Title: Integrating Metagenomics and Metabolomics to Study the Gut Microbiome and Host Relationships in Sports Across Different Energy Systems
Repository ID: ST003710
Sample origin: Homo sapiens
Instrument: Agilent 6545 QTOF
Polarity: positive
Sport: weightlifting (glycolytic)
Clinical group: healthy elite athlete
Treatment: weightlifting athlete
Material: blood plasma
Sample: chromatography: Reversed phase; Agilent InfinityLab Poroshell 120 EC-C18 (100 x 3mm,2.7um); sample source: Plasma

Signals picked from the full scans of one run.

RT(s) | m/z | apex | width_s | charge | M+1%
532 | 472.302 | 4.3e3 | 4 | - | -
532 | 1088.062 | 2.3e3 | 14 | - | -
532 | 952.493 | 1.4e3 | 13 | - | -
532 | 121.101 | 1.2e3 | 30 | - | -
533 | 432.311 | 7.3e3 | 4 | 1 | 37
533 | 450.322 | 1.6e3 | 6 | - | -
534 | 135.081 | 1.7e3 | 9 | - | -
534 | 1089.551 | 1.2e3 | 10 | 1 | 88
535 | 270.279 | 3.1e3 | 3 | - | -
535 | 436.318 | 2.1e3 | 6 | - | -
535 | 718.279 | 1.8e3 | 4 | - | -
535 | 250.028 | 1.7e3 | 5 | - | -
535 | 952.606 | 1.3e3 | 13 | - | -
536 | 235.005 | 3.8e3 | 6 | 1 | 13
536 | 1083.062 | 2.0e3 | 7 | - | -
536 | 1085.814 | 1.6e3 | 4 | - | -
536 | 1082.933 | 1.6e3 | 10 | - | -
536 | 1083.189 | 1.3e3 | 13 | - | -
536 | 223.005 | 1.3e3 | 7 | - | -
536 | 107.086 | 1.2e3 | 13 | - | -
537 | 289.326 | 6.5e3 | 6 | - | -
537 | 332.315 | 3.2e3 | 3 | - | -
537 | 209.154 | 2.7e3 | 4 | - | -
537 | 1082.816 | 1.2e3 | 9 | 2 | 173
538 | 288.254 | 2.8e3 | 4 | - | -
539 | 344.280 | 1.8e3 | 4 | - | -
539 | 1067.054 | 1.7e3 | 11 | - | -
539 | 263.081 | 1.3e3 | 8 | - | -
540 | 272.259 | 2.9e3 | 5 | - | -
540 | 965.618 | 1.2e3 | 8 | - | -
541 | 242.285 | 1.5e3 | 4 | - | -
543 | 214.254 | 4.4e3 | 6 | 1 | 20
543 | 118.098 | 1.3e3 | 25 | - | -
543 | 1082.684 | 1.2e3 | 15 | - | -
544 | 412.306 | 1.4e3 | 3 | - | -
545 | 1071.175 | 1.5e3 | 11 | - | -
545 | 153.070 | 1.2e3 | 5 | - | -
547 | 414.300 | 5.8e3 | 4 | - | -
547 | 432.312 | 2.6e3 | 4 | - | -
547 | 450.322 | 2.0e3 | 4 | - | -
547 | 268.263 | 2.0e3 | 8 | - | -
548 | 356.280 | 3.3e3 | 6 | 1 | 28
549 | 616.177 | 1.9e3 | 5 | - | -
549 | 128.951 | 1.3e3 | 25 | - | -
550 | 106.086 | 5.7e3 | 5 | - | -
551 | 286.275 | 3.2e3 | 8 | - | -
551 | 332.297 | 2.3e3 | 4 | - | -
553 | 388.305 | 1.8e3 | 6 | - | -
554 | 378.241 | 4.2e3 | 5 | 1 | 36
554 | 251.128 | 3.8e3 | 4 | - | -
554 | 153.055 | 2.8e3 | 4 | - | -
555 | 346.010 | 1.6e3 | 7 | - | -
556 | 286.144 | 5.1e3 | 4 | 1 | 27
556 | 237.113 | 4.2e3 | 4 | - | -
556 | 255.122 | 3.8e3 | 4 | - | -
556 | 311.185 | 2.7e3 | 5 | - | -
556 | 979.837 | 1.5e3 | 10 | - | -
556 | 333.167 | 1.4e3 | 6 | - | -
557 | 174.992 | 2.4e3 | 7 | - | -
557 | 67.998 | 1.2e3 | 17 | - | -
558 | 304.286 | 5.9e3 | 4 | - | -
558 | 348.990 | 1.2e3 | 8 | - | -
559 | 540.367 | 3.6e3 | 10 | 1 | 37
559 | 251.001 | 1.4e3 | 9 | - | -
559 | 140.068 | 1.3e3 | 5 | - | -
560 | 316.285 | 1.5e3 | 6 | - | -
562 | 316.249 | 5.8e3 | 4 | - | -
562 | 458.348 | 5.6e3 | 3 | - | -
562 | 272.259 | 1.6e3 | 5 | - | -
563 | 368.281 | 3.9e3 | 4 | - | -
564 | 106.992 | 2.1e3 | 6 | - | -
564 | 122.054 | 1.6e3 | 52 | - | -
565 | 1024.177 | 1.4e3 | 8 | - | -
565 | 520.341 | 1.3e3 | 13 | - | -
565 | 1092.313 | 1.2e3 | 9 | - | -
566 | 1023.475 | 6.2e3 | 8 | 1 | 29
566 | 1087.687 | 3.5e3 | 9 | 1 | 70
566 | 966.508 | 3.2e3 | 5 | - | -
566 | 415.212 | 2.9e3 | 3 | - | -
566 | 966.617 | 2.9e3 | 9 | - | -
566 | 1023.710 | 2.9e3 | 7 | 1 | 49
566 | 258.280 | 2.8e3 | 3 | - | -
566 | 1088.436 | 2.1e3 | 6 | - | -
566 | 1090.563 | 2.1e3 | 11 | - | -
566 | 1088.623 | 1.8e3 | 12 | 1 | 70
566 | 437.195 | 1.7e3 | 9 | - | -
566 | 1084.179 | 1.6e3 | 8 | - | -
566 | 1024.778 | 1.6e3 | 8 | - | -
566 | 1016.827 | 1.3e3 | 4 | - | -
567 | 1079.125 | 7.8e3 | 13 | - | -
567 | 1023.417 | 6.2e3 | 8 | - | -
567 | 1023.237 | 5.7e3 | 7 | - | -
567 | 1086.940 | 5.6e3 | 9 | 2 | 169
567 | 1023.358 | 5.4e3 | 11 | - | -
567 | 1016.006 | 4.7e3 | 10 | - | -
567 | 966.561 | 4.4e3 | 5 | - | -
567 | 1023.066 | 4.0e3 | 7 | 1 | 28
567 | 1087.629 | 3.4e3 | 9 | 2 | 67
567 | 1016.122 | 3.3e3 | 12 | - | -
567 | 1078.869 | 3.0e3 | 10 | - | -
567 | 1079.572 | 2.9e3 | 11 | - | -
567 | 966.451 | 2.8e3 | 6 | - | -
567 | 966.397 | 2.8e3 | 8 | 3 | 104
567 | 1078.829 | 2.7e3 | 6 | - | -
567 | 1080.620 | 2.5e3 | 7 | - | -
567 | 966.343 | 2.4e3 | 10 | 3 | 148
567 | 1079.694 | 2.4e3 | 9 | 1 | 60
567 | 966.836 | 2.4e3 | 6 | - | -
567 | 1090.923 | 2.3e3 | 7 | - | -
567 | 1087.758 | 1.9e3 | 9 | 1 | 103
567 | 702.342 | 1.8e3 | 8 | - | -
567 | 288.155 | 1.7e3 | 6 | - | -
567 | 1023.827 | 1.7e3 | 7 | - | -
567 | 1024.752 | 1.6e3 | 7 | - | -
567 | 1087.808 | 1.5e3 | 9 | 3 | 150
567 | 1026.589 | 1.5e3 | 8 | - | -
567 | 782.624 | 1.4e3 | 7 | - | -
567 | 1072.684 | 1.2e3 | 9 | - | -
568 | 1087.004 | 7.4e3 | 6 | 2 | 86
568 | 1079.062 | 7.1e3 | 8 | - | -
568 | 1079.438 | 6.8e3 | 9 | 1 | 26
568 | 1015.706 | 5.8e3 | 10 | - | -
568 | 1079.000 | 5.7e3 | 10 | 2 | 98
568 | 1015.885 | 5.0e3 | 9 | - | -
568 | 1023.534 | 4.9e3 | 8 | 1 | 31
568 | 1086.875 | 4.0e3 | 9 | 1 | 38
568 | 1015.942 | 4.0e3 | 10 | 1 | 38
568 | 1015.591 | 3.9e3 | 8 | 1 | 29
568 | 1023.598 | 3.8e3 | 8 | 1 | 61
568 | 1016.058 | 2.7e3 | 13 | - | -
568 | 1023.643 | 2.5e3 | 12 | - | -
568 | 1015.475 | 2.3e3 | 6 | - | -
568 | 1082.494 | 2.2e3 | 5 | - | -
568 | 966.789 | 2.1e3 | 7 | - | -
568 | 1082.799 | 2.0e3 | 5 | - | -
568 | 277.253 | 1.8e3 | 16 | - | -
568 | 1088.814 | 1.7e3 | 9 | - | -
568 | 1090.681 | 1.5e3 | 6 | - | -
568 | 1072.815 | 1.5e3 | 8 | - | -
568 | 1024.300 | 1.5e3 | 11 | - | -
568 | 959.616 | 1.4e3 | 6 | - | -
568 | 1026.516 | 1.3e3 | 6 | - | -
568 | 1087.920 | 1.2e3 | 8 | - | -
568 | 1015.823 | 5.0e3 | 9 | - | -
568 | 1079.559 | 3.8e3 | 6 | 1 | 51
568 | 416.214 | 3.2e3 | 9 | - | -
568 | 1090.499 | 1.9e3 | 8 | - | -
568 | 1015.532 | 1.7e3 | 6 | - | -
568 | 1079.809 | 1.5e3 | 4 | 2 | 137
568 | 915.756 | 1.5e3 | 8 | - | -
568 | 1071.494 | 1.4e3 | 12 | - | -
568 | 260.238 | 1.4e3 | 5 | - | -
568 | 1026.418 | 1.4e3 | 9 | - | -
568 | 1008.350 | 1.4e3 | 10 | - | -
568 | 1071.173 | 1.4e3 | 8 | - | -
568 | 1090.803 | 1.2e3 | 10 | - | -
568 | 966.891 | 1.2e3 | 7 | - | -
569 | 1079.620 | 2.8e3 | 8 | - | -
569 | 1071.306 | 2.4e3 | 11 | - | -
569 | 1071.186 | 2.3e3 | 12 | - | -
569 | 1023.001 | 2.3e3 | 7 | 1 | 47
569 | 1071.122 | 1.8e3 | 12 | - | -
569 | 433.332 | 1.7e3 | 9 | - | -
569 | 1082.682 | 1.6e3 | 10 | - | -
570 | 1078.937 | 4.2e3 | 9 | - | -
570 | 1015.772 | 3.9e3 | 11 | - | -
570 | 1015.646 | 3.6e3 | 11 | - | -
570 | 1071.056 | 2.3e3 | 8 | - | -
570 | 1087.734 | 1.7e3 | 7 | - | -
570 | 1086.808 | 1.7e3 | 13 | - | -
570 | 1022.942 | 1.6e3 | 10 | - | -
570 | 1087.846 | 1.5e3 | 8 | - | -
570 | 1082.501 | 1.4e3 | 3 | - | -
570 | 1078.812 | 1.3e3 | 14 | - | -
571 | 966.664 | 2.0e3 | 8 | - | -
571 | 1071.245 | 1.9e3 | 11 | - | -
571 | 1071.371 | 1.5e3 | 11 | - | -
571 | 585.374 | 1.2e3 | 14 | - | -
571 | 1088.693 | 1.2e3 | 15 | - | -
572 | 214.254 | 2.8e3 | 4 | - | -
572 | 1008.233 | 1.6e3 | 9 | - | -
574 | 316.285 | 4.6e3 | 4 | - | -
574 | 544.341 | 1.2e3 | 19 | - | -
576 | 316.321 | 1.7e3 | 6 | - | -
577 | 272.259 | 2.9e3 | 4 | - | -
578 | 358.296 | 5.4e3 | 4 | - | -
578 | 77.039 | 3.8e3 | 7 | - | -
578 | 105.034 | 3.1e3 | 6 | - | -
579 | 270.280 | 1.8e3 | 5 | - | -
580 | 368.280 | 1.9e3 | 4 | - | -
580 | 582.248 | 1.8e3 | 8 | - | -
580 | 84.937 | 1.3e3 | 21 | - | -
581 | 89.940 | 2.4e3 | 8 | - | -
581 | 583.254 | 1.7e3 | 9 | 1 | 35
583 | 1079.297 | 1.8e3 | 9 | - | -
583 | 209.153 | 1.3e3 | 5 | - | -
584 | 228.269 | 3.7e3 | 6 | - | -
584 | 1079.504 | 1.3e3 | 5 | - | -
585 | 1079.198 | 1.6e3 | 12 | - | -
585 | 1015.828 | 1.5e3 | 11 | - | -
